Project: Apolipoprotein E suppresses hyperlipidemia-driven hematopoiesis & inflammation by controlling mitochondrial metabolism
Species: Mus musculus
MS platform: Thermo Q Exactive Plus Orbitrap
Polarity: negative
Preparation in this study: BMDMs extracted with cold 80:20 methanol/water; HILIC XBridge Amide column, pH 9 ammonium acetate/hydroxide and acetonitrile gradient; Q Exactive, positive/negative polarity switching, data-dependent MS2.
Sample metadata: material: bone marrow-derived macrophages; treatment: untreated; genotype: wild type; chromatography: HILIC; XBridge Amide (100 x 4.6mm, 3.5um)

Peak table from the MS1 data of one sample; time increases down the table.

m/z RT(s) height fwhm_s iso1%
242.790 491 7.8e4 17 -
134.571 491 7.2e4 10 -
126.905 493 3.5e5 20 -
215.056 493 2.2e5 25 -
134.976 493 1.3e5 8 -
248.973 493 1.0e5 25 -
227.129 493 9.4e4 18 -
225.077 493 9.2e4 7 -
114.920 493 8.6e4 13 -
175.025 495 9.8e5 7 -
283.030 495 2.4e5 13 -
215.686 495 2.3e5 10 -
87.045 495 1.7e5 28 -
227.056 495 1.5e5 15 -
438.135 495 1.3e5 13 -
244.091 495 1.1e5 17 -
77.015 495 8.9e4 12 -
159.939 495 7.3e4 12 -
367.106 496 9.3e5 10 11
96.970 496 6.0e5 20 -
242.052 496 4.6e5 13 -
116.929 496 3.5e5 31 -
156.067 496 3.4e5 38 -
326.125 496 2.6e5 15 -
366.110 496 1.9e5 10 -
319.008 496 1.7e5 15 -
112.041 496 1.6e5 46 -
188.982 496 1.4e5 20 -
148.980 496 1.1e5 15 -
143.055 496 1.0e5 40 -
126.031 496 9.5e4 23 -
217.693 496 9.2e4 7 -
299.867 496 9.0e4 18 -
260.122 496 8.2e4 7 -
111.009 496 6.3e4 12 -
144.030 498 4.8e5 18 -
215.042 498 4.3e5 18 -
159.011 498 4.1e5 13 -
215.690 498 2.6e5 13 -
157.087 498 2.4e5 45 -
215.050 498 1.5e5 13 -
215.118 498 1.5e5 15 -
100.004 498 1.1e5 20 -
115.040 500 9.1e5 50 -
126.020 500 3.2e5 17 -
218.040 500 2.7e5 13 -
215.047 500 2.2e5 15 -
138.988 500 2.0e5 20 -
156.002 500 1.6e5 20 -
158.015 500 1.1e5 10 -
217.036 501 7.2e5 17 -
216.043 501 5.6e5 13 -
215.044 501 5.4e5 17 -
110.986 501 4.9e5 22 -
215.025 501 4.8e5 10 -
133.052 501 4.0e5 30 -
215.362 501 3.2e5 7 -
219.034 501 3.1e5 15 -
214.381 501 3.0e5 17 -
214.703 501 2.0e5 13 -
238.025 501 1.9e5 12 -
125.900 501 1.6e5 8 -
88.938 501 1.6e5 7 -
112.983 501 1.5e5 22 -
215.068 501 1.4e5 8 -
214.921 501 1.4e5 15 -
276.055 501 1.3e5 10 -
88.012 501 1.0e5 30 -
128.186 501 9.6e4 12 -
216.369 501 8.7e4 12 -
149.995 501 8.0e4 10 -
217.003 503 6.9e5 33 -
123.902 503 4.5e5 31 -
201.026 503 3.8e5 41 -
245.044 503 2.0e5 13 -
116.067 503 1.9e5 5 -
115.813 503 1.8e5 22 -
205.053 503 1.5e5 13 -
132.967 503 1.4e5 17 -
136.991 503 9.4e4 17 -
128.337 503 9.2e4 12 -
234.976 503 8.7e4 15 -
217.696 503 8.5e4 7 -
240.023 503 5.5e4 10 -
360.131 505 9.3e5 7 -
190.971 505 2.4e5 28 -
212.060 505 1.9e5 10 -
263.057 505 1.0e5 17 -
152.036 505 6.4e4 10 -
168.067 506 1.2e6 8 -
198.075 506 8.5e5 8 -
322.133 506 7.6e5 5 -
254.107 506 7.6e5 5 -
358.110 506 5.9e5 7 -
174.031 506 4.4e5 10 -
215.015 506 3.7e5 30 -
173.118 506 3.5e5 53 -
171.028 506 2.8e5 33 -
146.083 506 2.8e5 10 -
116.332 506 2.0e5 12 -
125.025 506 1.5e5 12 -
117.069 506 1.5e5 18 -
262.070 506 1.4e5 12 -
204.044 506 1.4e5 8 -
114.936 506 1.1e5 18 -
253.999 508 1.3e6 13 9
263.097 508 1.1e6 5 -
239.077 508 1.0e6 10 -
116.075 508 2.3e5 10 -
134.047 508 2.2e5 51 -
100.040 508 1.7e5 20 -
313.010 508 1.6e5 12 -
221.067 508 1.1e5 25 -
116.116 508 1.1e5 20 -
253.218 508 8.8e4 13 -
156.983 510 1.2e6 13 -
184.832 510 6.1e5 13 -
182.835 510 5.9e5 15 -
118.931 510 5.2e5 17 -
156.981 510 4.7e5 17 -
171.103 510 3.6e5 50 -
277.034 510 3.5e5 10 -
337.055 510 3.5e5 15 -
351.977 510 2.8e5 12 -
218.023 510 2.7e5 10 -
150.939 510 2.5e5 18 -
108.667 510 1.5e5 13 -
327.932 510 1.5e5 12 -
571.977 510 1.4e5 7 -
116.331 510 1.4e5 23 -
201.968 510 1.3e5 20 -
110.658 510 1.3e5 10 -
137.918 510 1.3e5 15 -
108.906 510 1.3e5 8 -
329.930 510 1.2e5 12 -
109.138 510 1.2e5 15 -
375.011 510 1.2e5 7 -
160.941 510 1.2e5 13 -
353.974 510 1.1e5 12 -
412.958 510 1.0e5 13 -
256.767 510 1.0e5 10 -
111.141 510 9.5e4 13 -
156.913 511 9.5e5 53 -
402.834 511 9.4e5 13 -
156.584 511 8.3e5 15 -
410.004 511 7.6e5 12 11
148.942 511 6.3e5 17 -
206.879 511 5.4e5 17 -
158.910 511 5.4e5 46 -
376.022 511 5.0e5 10 -
157.061 511 4.8e5 12 -
500.811 511 4.6e5 12 -
208.876 511 4.2e5 17 -
502.808 511 4.1e5 13 -
280.812 511 3.9e5 15 -
282.809 511 3.7e5 13 -
132.951 511 3.6e5 13 -
159.965 511 3.5e5 17 -
135.921 511 3.5e5 17 -
406.828 511 2.8e5 13 -
132.630 511 2.6e5 15 33
380.787 511 2.6e5 13 -
284.979 511 2.6e5 25 -
600.787 511 2.5e5 10 -
114.894 511 2.4e5 18 -
473.998 511 2.3e5 7 -
387.957 511 2.0e5 12 -
157.004 511 1.9e5 10 -
160.908 511 1.9e5 31 -
289.979 511 1.8e5 12 -
284.806 511 1.8e5 12 -
478.764 511 1.6e5 10 -
133.266 511 1.5e5 10 -
358.912 511 1.5e5 12 -
210.874 511 1.5e5 10 -
132.940 511 1.4e5 12 -
605.958 511 1.3e5 8 -
485.933 511 1.3e5 10 -
435.032 511 1.2e5 10 -
168.991 511 1.2e5 7 -
132.929 511 9.6e4 13 -
157.196 513 1.2e6 7 -
156.785 513 8.5e5 7 -
312.026 513 8.4e5 13 12
157.400 513 7.5e5 12 -
646.879 513 7.4e5 13 -
157.043 513 5.3e5 15 -
622.835 513 4.7e5 13 -
624.833 513 4.1e5 10 -
156.788 513 3.5e5 10 -
133.106 513 3.4e5 7 -
157.015 513 3.1e5 13 -
507.980 513 3.1e5 12 -
720.813 513 2.7e5 10 -
132.786 513 2.6e5 12 -
156.971 513 2.4e5 5 -
133.264 513 2.4e5 17 -
744.857 513 2.2e5 12 -
382.956 513 2.2e5 13 -
378.789 513 2.2e5 12 -
528.850 513 2.1e5 12 -
356.941 513 2.0e5 12 -
240.952 513 1.8e5 15 -
116.202 513 1.8e5 20 -
144.974 513 1.8e5 15 -
483.936 513 1.7e5 12 -
132.988 513 1.4e5 15 -
115.941 513 1.4e5 20 -
449.953 513 1.4e5 15 -
97.977 513 1.4e5 13 -
258.765 513 1.2e5 13 -
174.984 513 1.2e5 12 -
696.768 513 1.1e5 8 -
136.948 513 8.3e4 15 -
135.269 513 8.1e4 13 -
119.926 513 7.2e4 13 -
136.942 515 1.4e6 17 -
524.855 515 1.1e6 13 11
404.831 515 6.8e5 13 -
157.000 515 6.7e5 13 -
164.072 515 5.4e5 43 -
156.920 515 5.1e5 12 -
157.046 515 5.0e5 13 -
332.896 515 4.7e5 13 -
156.939 515 4.7e5 10 -
308.851 515 3.6e5 15 -
648.878 515 3.3e5 12 -
430.874 515 2.8e5 13 -
338.930 515 2.7e5 13 -
287.982 515 2.4e5 15 -
120.928 515 2.1e5 15 -
722.812 515 2.1e5 10 -
157.008 515 1.8e5 10 -
598.789 515 1.7e5 13 -
185.119 515 1.7e5 50 -
746.856 515 1.6e5 8 -
504.806 515 1.5e5 10 -
314.885 515 1.5e5 13 -
134.939 515 1.5e5 12 -
698.766 515 1.4e5 7 -
626.831 515 1.3e5 8 -
820.790 515 1.2e5 10 -
92.026 515 1.2e5 40 -
552.896 515 1.1e5 8 -
91.031 515 1.1e5 15 -
116.106 515 1.0e5 20 -
368.941 515 9.9e4 13 -
303.234 515 8.2e4 25 -
200.033 515 8.1e4 13 -
108.871 515 7.9e4 8 -
255.233 516 1.3e6 56 18
172.986 516 1.0e6 17 -
156.585 516 8.4e5 10 44
385.959 516 3.6e5 15 -
454.919 516 2.3e5 10 -
281.249 516 1.9e5 28 -
184.986 516 1.6e5 13 -
143.971 516 1.5e5 13 -
509.978 516 1.4e5 8 -
108.898 516 1.4e5 13 -
132.905 516 1.4e5 17 -
133.001 516 1.4e5 13 -
299.003 516 1.3e5 17 -
567.803 516 1.1e5 7 -
305.860 516 1.0e5 8 -
480.933 516 8.8e4 7 -
270.963 516 7.1e4 12 -
157.398 518 6.7e5 18 -
156.937 518 5.5e5 13 -
613.896 518 5.1e5 10 -
493.869 518 4.4e5 10 -
123.970 518 3.7e5 20 -
279.042 518 3.4e5 8 -
157.002 518 3.0e5 15 -
369.850 518 2.9e5 8 -
711.875 518 2.6e5 7 -
189.000 518 2.6e5 17 -
371.847 518 2.4e5 10 -
156.979 518 2.3e5 15 -
591.847 518 2.2e5 7 -
204.020 518 2.0e5 15 -
615.894 518 2.0e5 7 -
212.033 518 1.9e5 10 -
687.831 518 1.8e5 7 -
122.025 518 1.8e5 51 -
713.872 518 1.7e5 7 -
467.828 518 1.6e5 8 -
474.998 518 1.5e5 7 -
689.828 518 1.4e5 7 -
476.766 518 9.4e4 10 -
785.810 518 8.5e4 7 -
393.895 519 1.4e6 8 -
515.916 519 1.2e6 10 14
295.917 519 7.1e5 8 -
395.892 519 6.8e5 10 -
491.872 519 6.8e5 8 -
157.062 519 4.9e5 8 -
125.005 519 4.2e5 18 -
482.932 519 4.0e5 8 -
384.956 519 4.0e5 7 -
271.873 519 3.6e5 8 -
297.915 519 3.6e5 10 -
124.057 519 3.4e5 13 -
589.849 519 3.3e5 8 -
89.028 519 3.2e5 10 -
156.968 519 3.2e5 15 -
124.001 519 3.1e5 12 -
228.065 519 3.1e5 17 -
273.870 519 2.9e5 8 -
458.888 519 2.6e5 7 -
360.911 519 2.6e5 10 -
580.911 519 2.3e5 7 41
157.005 519 2.2e5 13 -
201.935 519 1.9e5 8 -
237.979 519 1.7e5 8 -
123.999 519 1.7e5 7 -
362.909 519 1.4e5 7 -
124.018 519 1.3e5 8 -
390.118 519 1.1e5 10 -
565.805 519 1.1e5 7 -
347.803 519 1.0e5 7 -
125.007 521 9.2e5 21 -
79.957 521 6.2e5 18 -
123.722 521 5.6e5 18 -
124.293 521 4.9e5 18 -
251.995 521 4.1e5 8 -
288.975 521 3.6e5 7 -
292.140 521 3.2e5 15 -
112.923 521 2.4e5 45 -
217.012 521 2.2e5 25 -
135.020 521 2.1e5 21 -
226.013 521 2.1e5 17 -
245.043 521 1.3e5 7 -
185.981 521 1.1e5 13 -
434.949 523 1.2e6 5 -
312.927 523 1.1e6 7 -
114.056 523 1.0e6 17 -
88.041 523 1.0e6 40 -
401.965 523 1.0e6 5 -
124.011 523 1.0e6 10 -
249.022 523 6.8e5 7 -
314.924 523 6.0e5 5 -
303.049 523 5.6e5 15 -
88.004 523 5.3e5 56 -
499.942 523 5.0e5 5 -
410.904 523 4.8e5 10 -
124.014 523 4.6e5 16 -
157.051 523 4.6e5 7 -
123.958 523 3.6e5 20 -
124.023 523 2.7e5 16 -
111.020 523 2.6e5 68 -
267.091 523 2.2e5 22 -
467.995 524 1.1e6 5 -
214.950 524 8.2e5 5 -
157.012 524 7.7e5 10 -
124.044 524 3.2e5 21 -
119.947 524 3.0e5 8 -
123.723 524 2.7e5 16 -
124.022 524 1.5e5 12 -
427.976 526 1.4e6 7 -
141.008 526 1.3e6 34 -
271.004 526 1.2e6 13 -
124.003 526 1.2e6 20 -
96.922 526 1.2e6 8 -
198.075 526 1.1e6 16 -
731.017 526 1.1e6 7 -
263.969 526 1.0e6 7 -
174.931 526 9.8e5 7 -
283.265 526 8.9e5 45 20
148.980 526 5.9e5 11 -
219.046 526 5.5e5 16 -
347.970 526 5.0e5 7 -
102.957 526 4.8e5 8 -
429.973 526 4.2e5 8 -
174.031 526 4.0e5 11 -
143.992 526 3.8e5 16 -
116.711 526 3.7e5 24 -
117.235 526 2.8e5 24 -
170.007 526 2.6e5 7 -
209.067 526 1.9e5 11 -
422.938 528 1.2e6 8 -
504.941 528 9.1e5 7 -
253.031 528 8.5e5 18 -
335.034 528 8.5e5 16 -
509.979 528 8.3e5 8 -
584.948 528 7.4e5 13 -
116.968 528 7.2e5 11 -
666.953 528 5.8e5 7 -
146.046 528 5.5e5 15 -
417.037 528 5.5e5 20 -
591.983 528 5.3e5 10 -
176.928 528 5.1e5 10 -
212.091 528 5.0e5 26 -
673.990 528 3.9e5 10 -
116.976 528 3.7e5 11 -
755.995 528 3.5e5 11 -
348.967 528 3.4e5 7 -
314.893 528 3.2e5 10 -
511.975 528 3.1e5 11 -
342.932 528 3.1e5 7 -
